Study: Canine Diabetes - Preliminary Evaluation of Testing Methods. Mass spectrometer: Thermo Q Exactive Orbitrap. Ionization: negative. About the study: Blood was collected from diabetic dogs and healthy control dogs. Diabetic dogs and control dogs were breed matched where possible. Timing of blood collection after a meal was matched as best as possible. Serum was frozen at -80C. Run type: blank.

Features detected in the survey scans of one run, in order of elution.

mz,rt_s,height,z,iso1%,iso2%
255.8219,43,9.5e4,-,-,-
257.8188,43,8.1e4,-,-,-
210.9721,43,5.1e4,-,-,-
225.0613,43,3.4e4,-,-,-
170.9742,43,4.0e4,-,-,-
210.9140,43,2.3e4,-,-,-
260.9691,43,2.2e4,-,-,-
236.9686,43,2.1e4,-,-,-
92.9276,44,8.7e4,-,-,-
215.9953,44,6.7e4,-,-,-
179.0560,44,5.6e4,-,-,-
182.8964,44,5.0e4,-,-,-
252.9067,44,3.2e4,-,-,-
280.9757,44,2.1e4,-,-,-
180.8809,44,9.8e4,-,-,-
148.9436,44,7.3e4,-,-,-
221.8515,44,6.0e4,-,-,-
154.8983,44,5.1e4,-,-,-
94.9245,44,5.1e4,-,-,-
215.0326,44,4.2e4,-,-,-
156.8952,44,3.9e4,-,-,-
172.8678,44,3.5e4,-,-,-
138.9875,44,2.7e4,-,-,-
126.8810,44,2.3e4,-,-,-
136.9097,44,6.9e4,-,-,-
223.8485,44,6.4e4,-,-,-
193.8154,44,6.4e4,-,-,-
136.9322,44,4.8e4,-,-,-
179.8412,44,3.7e4,-,-,-
148.9897,44,3.4e4,-,-,-
205.8396,44,3.2e4,-,-,-
121.0120,44,2.8e4,-,-,-
153.0154,44,2.8e4,-,-,-
225.8458,44,2.6e4,-,-,-
155.0141,44,2.5e4,-,-,-
172.9898,44,2.4e4,-,-,-
180.8995,44,1.5e5,-,-,-
140.9938,44,1.5e5,1,19,38
214.0141,44,1.1e5,1,9,23
190.9981,44,9.9e4,-,-,-
166.9242,44,9.9e4,-,-,-
125.8731,44,9.7e4,-,-,-
172.0058,44,8.8e4,-,-,-
230.9756,44,8.5e4,-,-,-
289.0192,44,8.2e4,-,-,-
273.9865,44,7.0e4,-,-,-
208.9170,44,6.9e4,-,-,-
186.9692,44,6.6e4,-,-,-
213.8528,44,5.3e4,-,-,-
170.8708,44,4.8e4,-,-,-
248.0051,44,4.7e4,-,-,-
235.0050,44,4.6e4,-,-,-
218.9931,44,4.1e4,-,-,-
158.9912,44,3.9e4,-,-,-
200.0092,44,3.8e4,-,-,-
74.9613,44,3.3e4,-,-,-
138.9067,44,3.1e4,-,-,-
258.0208,44,3.1e4,-,-,-
173.9898,44,2.6e4,-,-,-
229.8820,44,2.6e4,-,-,-
185.9727,44,2.5e4,-,-,-
212.0213,44,2.5e4,-,-,-
126.0003,44,2.3e4,-,-,-
109.0083,44,2.3e4,-,-,-
231.8790,44,2.2e4,-,-,-
171.0093,44,2.1e4,-,-,-
291.0119,45,1.5e5,-,-,-
179.0143,45,9.5e4,-,-,-
131.0132,45,7.8e4,-,-,-
213.0178,45,7.3e4,-,-,-
178.0181,45,7.2e4,-,-,-
274.9825,45,6.9e4,1,11,23
139.9975,45,6.8e4,-,-,-
127.8702,45,6.6e4,-,-,-
218.0308,45,5.3e4,-,-,-
158.8466,45,5.2e4,-,-,-
175.0092,45,5.2e4,-,-,-
174.9860,45,5.1e4,-,-,-
234.0086,45,5.0e4,-,-,-
130.0174,45,4.8e4,-,-,-
159.0087,45,4.5e4,-,-,-
248.0239,45,4.5e4,-,-,-
263.0342,45,4.3e4,-,-,-
215.8497,45,3.9e4,-,-,-
290.8606,45,3.6e4,-,-,-
220.0287,45,3.5e4,-,-,-
221.0254,45,3.5e4,-,-,-
249.0007,45,3.5e4,-,-,-
244.0158,45,3.4e4,-,-,-
257.0246,45,3.1e4,-,-,-
221.0087,45,2.9e4,-,-,-
226.9275,45,2.5e4,-,-,-
217.9969,45,2.5e4,-,-,-
168.9901,45,2.4e4,-,-,-
242.0090,45,2.4e4,-,-,-
258.9708,45,2.4e4,-,-,-
223.0214,45,2.4e4,-,-,-
107.0127,45,2.3e4,-,-,-
222.0251,45,2.3e4,-,-,-
305.0486,45,2.2e4,-,-,-
151.0227,45,1.0e5,-,-,-
262.0378,45,5.7e4,-,-,-
196.9852,45,5.1e4,-,-,-
249.0205,45,4.8e4,-,-,-
219.0270,45,4.7e4,-,-,-
261.0414,45,4.0e4,-,-,-
178.9972,45,3.6e4,-,-,-
248.9865,45,3.5e4,-,-,-
207.8367,45,3.4e4,-,-,-
158.0120,45,3.3e4,-,-,-
194.9892,45,2.9e4,-,-,-
306.0447,45,2.8e4,-,-,-
157.8629,45,2.7e4,-,-,-
166.8331,45,2.5e4,-,-,-
177.8447,45,2.5e4,-,-,-
217.0344,45,2.4e4,-,-,-
288.0228,45,2.4e4,-,-,-
103.0242,45,2.4e4,-,-,-
174.0240,45,2.4e4,-,-,-
159.9934,45,2.1e4,-,-,-
190.0015,45,7.5e4,-,-,-
91.0260,45,2.8e4,-,-,-
184.0057,45,2.4e4,-,-,-
150.0264,45,4.4e4,-,-,-
229.9158,45,3.6e4,-,-,-
229.9795,45,2.5e4,-,-,-
188.9846,45,5.0e4,-,-,-
230.9074,46,2.2e4,-,-,-
144.9440,46,2.8e4,-,-,-
133.9941,46,2.7e4,-,-,-
330.9230,46,2.5e4,-,-,-
278.9798,46,8.2e4,-,-,-
134.9902,46,7.7e4,-,-,-
178.0009,46,2.5e4,-,-,-
231.9780,46,8.0e4,-,-,-
78.9585,46,2.1e4,-,-,-
91.0271,47,2.3e4,-,-,-
207.9310,47,2.2e4,-,-,-
89.0752,48,4.1e4,-,-,-
88.8994,48,3.2e4,-,-,-
129.9757,48,3.0e4,-,-,-
258.9148,48,3.8e4,-,-,-
191.9462,48,2.5e4,-,-,-
146.9660,48,2.1e4,-,-,-
231.9314,50,3.3e4,-,-,-
238.8916,50,2.3e4,-,-,-
231.8945,50,3.6e4,-,-,-
120.0018,50,2.3e4,-,-,-
146.0094,50,2.7e4,-,-,-
178.9775,51,5.3e4,-,-,-
231.9552,51,2.2e4,-,-,-
75.0081,52,1.2e5,-,-,-
102.9487,52,4.2e4,-,-,-
88.8993,53,3.3e4,-,-,-
328.9074,53,2.2e4,-,-,-
82.9538,53,5.3e4,-,-,-
88.9666,53,1.3e5,-,-,-
290.9481,53,2.3e4,-,-,-
180.9989,53,2.2e4,-,-,-
89.0750,54,3.4e4,-,-,-
89.0765,54,2.7e4,-,-,-
207.9309,54,2.4e4,-,-,-
149.0453,55,3.8e4,-,-,-
94.9715,55,2.3e4,-,-,-
186.9172,55,3.0e4,-,-,-
144.9770,56,2.3e4,-,-,-
343.9942,56,2.3e4,-,-,-
255.8220,57,3.7e4,-,-,-
257.8190,57,3.7e4,-,-,-
205.8395,57,2.5e4,-,-,-
318.8704,58,2.1e4,-,-,-
100.9879,58,8.7e4,-,-,-
88.8997,58,2.2e4,-,-,-
90.9801,59,2.9e4,-,-,-
302.8983,60,2.1e4,-,-,-
116.0253,60,2.7e4,-,-,-
233.9049,61,2.2e4,-,-,-
328.9074,62,2.5e4,-,-,-
144.9440,62,2.3e4,-,-,-
100.9879,63,9.4e4,-,-,-
312.8952,63,2.3e4,-,-,-
150.9827,65,2.2e4,-,-,-
89.0753,67,2.3e4,-,-,-
88.8993,67,2.3e4,-,-,-
144.9773,68,2.3e4,-,-,-
138.9648,68,2.2e4,-,-,-
229.9157,69,2.5e4,-,-,-
374.9125,70,3.0e4,-,-,-
260.8973,70,2.5e4,-,-,-
100.9879,71,9.2e4,-,-,-
170.9416,71,2.9e4,-,-,-
170.8707,72,2.5e4,-,-,-
206.9725,72,2.9e4,-,-,-
218.9820,73,2.6e4,-,-,-
116.0252,73,2.5e4,-,-,-
157.0115,73,6.0e4,-,-,-
90.9808,73,3.1e4,-,-,-
201.0013,73,2.9e4,-,-,-
94.9945,74,2.3e4,-,-,-
182.8965,74,2.2e4,-,-,-
115.9989,74,3.7e4,-,-,-
146.0095,74,3.5e4,-,-,-
248.9601,75,4.3e4,-,-,-
226.9783,75,2.5e4,-,-,-
246.9445,75,2.1e4,-,-,-
130.0145,75,1.0e5,-,-,-
89.0751,75,3.6e4,-,-,-
103.0033,76,8.9e4,-,-,-
148.0251,76,4.4e4,-,-,-
102.0195,76,3.6e4,-,-,-
149.0090,76,2.7e4,-,-,-
100.9879,77,8.7e4,-,-,-
127.9988,77,2.2e4,-,-,-
211.9811,77,2.1e4,-,-,-
312.8951,78,2.8e4,-,-,-
290.9481,78,2.7e4,-,-,-
304.9138,79,4.5e4,-,-,-
88.8993,79,2.2e4,-,-,-
231.9554,79,2.5e4,-,-,-
330.9232,80,2.5e4,-,-,-
138.9648,80,2.3e4,-,-,-
92.0251,80,5.7e4,-,-,-
323.9007,81,2.1e4,-,-,-
100.9879,81,8.5e4,-,-,-
101.0071,81,3.5e4,-,-,-
328.9074,81,2.1e4,-,-,-
170.8709,82,2.3e4,-,-,-
78.9586,82,2.3e4,-,-,-
144.9440,83,2.2e4,-,-,-
252.9067,83,2.1e4,-,-,-
100.9878,84,8.9e4,-,-,-
238.8915,85,2.5e4,-,-,-
374.9127,85,2.9e4,-,-,-
88.8988,88,2.9e4,-,-,-
89.0751,88,3.9e4,-,-,-
144.9776,88,2.8e4,-,-,-
116.0253,88,2.2e4,-,-,-
89.0112,89,1.4e5,-,-,-
90.9800,89,2.9e4,-,-,-
199.8049,89,3.0e4,-,-,-
260.8974,89,2.8e4,-,-,-
171.9102,89,2.2e4,-,-,-
328.9072,89,2.1e4,-,-,-
93.0075,90,9.2e4,-,-,-
88.8995,91,3.4e4,-,-,-
352.9308,91,2.6e4,-,-,-
530.8796,91,2.2e4,-,-,-
263.9389,92,2.2e4,-,-,-
89.0752,94,4.1e4,-,-,-
222.9359,95,7.0e4,-,-,-
100.9878,96,1.0e5,-,-,-
138.9648,96,2.6e4,-,-,-
215.0047,96,2.4e4,-,-,-
216.9298,96,9.2e4,-,-,-
255.8219,96,3.2e4,-,-,-
230.9554,96,2.4e4,-,-,-
144.9441,96,2.1e4,-,-,-
88.8987,98,3.4e4,-,-,-
89.0750,98,3.5e4,-,-,-
144.9775,98,2.1e4,-,-,-
90.9801,99,3.0e4,-,-,-
302.8983,99,2.1e4,-,-,-
78.9585,99,2.1e4,-,-,-
180.9989,100,2.5e4,-,-,-
88.8990,101,3.8e4,-,-,-
290.9480,101,2.9e4,-,-,-
89.0752,102,4.8e4,-,-,-
227.9002,102,2.2e4,-,-,-
203.9830,102,2.4e4,-,-,-
150.9627,104,7.0e4,-,-,-
118.9922,104,2.5e4,-,-,-
99.0196,104,2.4e4,-,-,-
144.9773,105,2.5e4,-,-,-
246.9444,105,2.4e4,-,-,-
255.8220,107,3.2e4,-,-,-
88.8995,107,3.1e4,-,-,-
184.9701,107,2.4e4,-,-,-
100.9879,108,1.0e5,-,-,-
128.0353,108,7.5e4,-,-,-
78.9585,108,2.2e4,-,-,-
229.9158,109,2.3e4,-,-,-
117.0192,110,2.3e4,-,-,-
89.0766,112,2.9e4,-,-,-
290.9479,113,3.1e4,-,-,-
90.9801,113,3.0e4,-,-,-
191.0196,114,3.7e4,-,-,-
231.9782,115,2.8e4,-,-,-
88.8992,116,4.0e4,-,-,-
89.0751,117,4.7e4,-,-,-
144.9916,117,2.1e4,-,-,-
88.9006,117,2.5e4,-,-,-
330.9232,117,2.6e4,-,-,-
78.9585,117,2.2e4,-,-,-
136.9097,118,2.5e4,-,-,-
144.9772,119,2.5e4,-,-,-
186.9172,119,2.2e4,-,-,-
89.0753,121,4.2e4,-,-,-
100.9879,121,1.0e5,-,-,-
186.9172,121,2.2e4,-,-,-
91.0273,121,2.2e4,-,-,-
208.9372,122,2.9e4,-,-,-
310.9175,122,2.2e4,-,-,-
219.9492,122,2.2e4,-,-,-
100.9879,127,1.0e5,-,-,-
231.9315,128,2.3e4,-,-,-
88.8989,129,3.2e4,-,-,-
89.0753,129,4.0e4,-,-,-
162.9884,129,2.3e4,-,-,-
88.8990,132,4.4e4,-,-,-
290.9480,133,3.1e4,-,-,-
184.9701,133,2.8e4,-,-,-
89.0752,133,5.6e4,-,-,-
320.8861,133,2.1e4,-,-,-
88.9010,134,3.8e4,-,-,-
312.8949,135,2.5e4,-,-,-
120.0018,135,2.5e4,-,-,-
117.0192,136,6.2e4,-,-,-
103.0399,136,2.2e4,-,-,-
99.0195,136,2.2e4,-,-,-
231.9314,137,2.6e4,-,-,-
256.9550,138,2.7e4,-,-,-
78.9585,138,2.4e4,-,-,-
180.8809,139,3.3e4,-,-,-
424.9199,139,4.8e4,-,-,-
136.9097,139,3.1e4,-,-,-
157.9786,139,3.1e4,-,-,-
530.8797,139,2.8e4,-,-,-
255.8220,139,3.9e4,-,-,-
257.8190,139,3.9e4,-,-,-
199.8049,139,3.0e4,-,-,-
205.8395,139,2.5e4,-,-,-
207.8366,139,2.1e4,-,-,-
197.8078,140,7.7e4,-,-,-
195.8108,140,7.2e4,-,-,-
92.9277,140,4.1e4,-,-,-
88.9006,140,2.7e4,-,-,-
154.8983,140,2.5e4,-,-,-
182.8965,140,2.4e4,-,-,-
94.9246,140,2.3e4,-,-,-
216.9393,140,3.0e4,-,-,-
170.8708,140,2.5e4,-,-,-
74.9612,140,2.1e4,-,-,-
136.9322,141,3.2e4,-,-,-
258.9152,141,3.2e4,-,-,-
252.9068,141,2.1e4,-,-,-
89.0752,142,4.1e4,-,-,-
138.9648,143,2.9e4,-,-,-
93.0075,144,9.3e4,-,-,-
88.8989,145,3.2e4,-,-,-
89.0750,145,4.8e4,-,-,-
256.9005,146,2.8e4,-,-,-
312.8949,146,2.6e4,-,-,-
246.9443,146,2.3e4,-,-,-
100.9879,147,1.2e5,-,-,-
146.0094,147,2.1e4,-,-,-
90.9799,149,3.1e4,-,-,-
117.0195,149,2.2e4,-,-,-
150.9828,150,2.2e4,-,-,-
328.9074,151,2.5e4,-,-,-
115.9988,151,2.2e4,-,-,-
231.9553,152,2.1e4,-,-,-
89.0748,153,4.5e4,-,-,-
88.8988,153,3.7e4,-,-,-
90.9801,153,3.2e4,-,-,-
120.0019,153,2.6e4,-,-,-
88.9003,153,3.4e4,-,-,-
286.9333,153,2.9e4,-,-,-
178.9777,156,4.2e4,-,-,-
256.9005,156,2.2e4,-,-,-
312.8951,157,2.3e4,-,-,-
258.9153,157,2.7e4,-,-,-
111.9733,158,2.7e4,-,-,-
91.0260,160,3.0e4,-,-,-
144.9774,160,2.7e4,-,-,-
88.8990,161,5.3e4,-,-,-
199.8048,161,2.1e4,-,-,-
352.9308,161,2.6e4,-,-,-
89.0750,162,4.8e4,-,-,-
238.8917,162,2.7e4,-,-,-
248.9601,163,2.7e4,-,-,-
120.0019,163,2.4e4,-,-,-
312.8951,163,2.4e4,-,-,-
138.9648,163,2.3e4,-,-,-
92.9277,164,2.5e4,-,-,-
90.9800,164,3.2e4,-,-,-
170.9417,164,2.6e4,-,-,-
118.9922,164,2.4e4,-,-,-
304.9139,165,3.4e4,-,-,-
128.0353,165,2.8e4,-,-,-
89.0752,166,3.9e4,-,-,-
231.9782,168,2.7e4,-,-,-
100.9879,168,1.2e5,-,-,-
178.9777,168,4.0e4,-,-,-
184.9701,169,2.6e4,-,-,-
112.0038,170,2.2e4,-,-,-
90.9811,172,2.6e4,-,-,-
180.8810,172,2.2e4,-,-,-
100.9878,172,1.0e5,-,-,-
230.9755,173,2.1e4,-,-,-
88.8989,173,4.5e4,-,-,-
